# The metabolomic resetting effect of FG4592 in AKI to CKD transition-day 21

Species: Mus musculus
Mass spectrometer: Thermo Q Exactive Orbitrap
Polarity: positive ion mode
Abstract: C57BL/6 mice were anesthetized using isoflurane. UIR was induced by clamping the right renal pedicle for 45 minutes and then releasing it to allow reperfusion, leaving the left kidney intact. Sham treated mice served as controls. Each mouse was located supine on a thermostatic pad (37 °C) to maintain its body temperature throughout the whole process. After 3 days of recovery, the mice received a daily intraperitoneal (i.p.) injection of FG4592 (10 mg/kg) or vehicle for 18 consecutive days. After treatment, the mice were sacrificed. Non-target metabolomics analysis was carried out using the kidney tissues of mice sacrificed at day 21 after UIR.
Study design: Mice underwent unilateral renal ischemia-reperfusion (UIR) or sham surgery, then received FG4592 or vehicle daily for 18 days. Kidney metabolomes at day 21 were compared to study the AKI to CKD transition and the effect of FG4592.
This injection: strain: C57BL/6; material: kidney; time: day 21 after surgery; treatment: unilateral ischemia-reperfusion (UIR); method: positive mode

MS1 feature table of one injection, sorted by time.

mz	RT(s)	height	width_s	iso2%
134.1	35	2.6e5	14	-
194.1	35	2.3e5	21	-
317.1	35	2.2e5	38	-
128.1	36	2.9e6	8	-
101.1	36	2.0e6	5	-
127.1	36	1.7e6	5	-
84.0	36	1.5e6	45	-
190.1	36	1.1e6	13	-
126.1	36	1.1e6	11	-
167.1	36	9.3e5	14	-
166.1	36	9.0e5	7	-
86.1	36	8.7e5	38	-
90.5	36	7.2e5	30	-
140.1	36	6.1e5	7	-
98.1	36	6.1e5	32	-
139.1	36	4.4e5	5	-
156.0	36	4.2e5	8	-
131.1	36	4.1e5	27	-
158.0	36	4.0e5	9	-
126.1	36	3.4e5	8	-
195.1	36	3.1e5	25	-
167.1	36	2.9e5	11	-
237.2	36	2.8e5	8	-
164.1	36	2.2e5	27	-
144.1	37	2.6e6	7	-
158.0	37	6.3e5	22	-
146.1	37	3.9e5	22	-
171.1	39	2.1e6	8	-
136.1	39	1.2e6	26	-
86.1	39	7.7e5	41	-
140.1	39	5.3e5	13	-
154.1	39	3.6e5	11	-
154.1	39	3.1e5	15	-
163.1	39	2.2e5	34	-
224.1	40	4.1e5	7	-
150.1	40	2.4e5	33	-
132.1	41	2.5e6	13	10
200.0	41	2.4e6	20	-
143.0	41	1.7e6	15	-
144.1	41	1.5e6	6	-
160.0	41	1.3e6	10	-
199.2	41	7.0e5	38	-
112.1	41	6.3e5	24	-
158.1	41	6.0e5	15	-
107.1	41	5.3e5	37	-
158.1	41	4.4e5	42	-
117.1	41	2.6e5	13	-
171.1	43	2.4e6	6	-
151.1	43	2.1e6	9	-
160.0	43	1.1e6	6	-
126.1	43	2.8e5	15	-
187.1	43	2.7e5	14	-
204.1	43	2.4e5	7	-
181.1	43	2.2e5	34	-
159.0	44	3.6e6	38	5
137.0	44	2.0e6	9	-
177.0	44	1.3e6	34	14
126.1	44	1.1e6	16	-
194.1	44	7.8e5	15	-
125.1	44	4.6e5	19	-
93.1	44	4.0e5	39	-
137.1	44	3.5e5	11	-
121.1	44	3.5e5	18	-
211.1	44	2.4e5	39	-
205.1	46	2.6e6	7	6
167.1	46	7.4e5	10	-
140.1	46	5.2e5	35	-
128.1	46	4.4e5	16	-
237.2	46	4.3e5	10	-
135.1	46	2.9e5	11	-
171.1	47	2.2e6	7	-
224.1	47	4.8e5	7	-
158.1	47	2.5e5	6	-
174.1	47	2.5e5	20	-
132.1	49	2.4e6	7	-
151.1	49	1.7e6	6	-
160.1	49	5.2e5	29	-
152.1	49	4.0e5	12	-
135.0	49	2.9e5	24	-
204.1	49	2.1e5	7	-
147.0	52	7.2e5	33	27
111.1	52	6.7e5	10	-
224.1	52	5.5e5	17	-
126.0	52	3.2e5	25	-
163.0	52	2.9e5	38	-
135.1	52	2.8e5	21	-
171.1	53	2.4e6	7	-
143.0	53	1.7e6	12	10
160.0	53	1.4e6	20	-
301.1	53	8.6e5	36	-
132.1	53	8.1e5	24	-
138.1	53	7.8e5	27	-
194.1	53	7.4e5	7	-
99.1	53	4.0e5	33	-
187.1	53	2.8e5	6	-
166.0	53	2.5e5	28	-
115.1	53	2.4e5	19	-
128.1	55	2.5e6	17	-
137.0	55	2.0e6	28	-
144.1	55	1.3e6	18	-
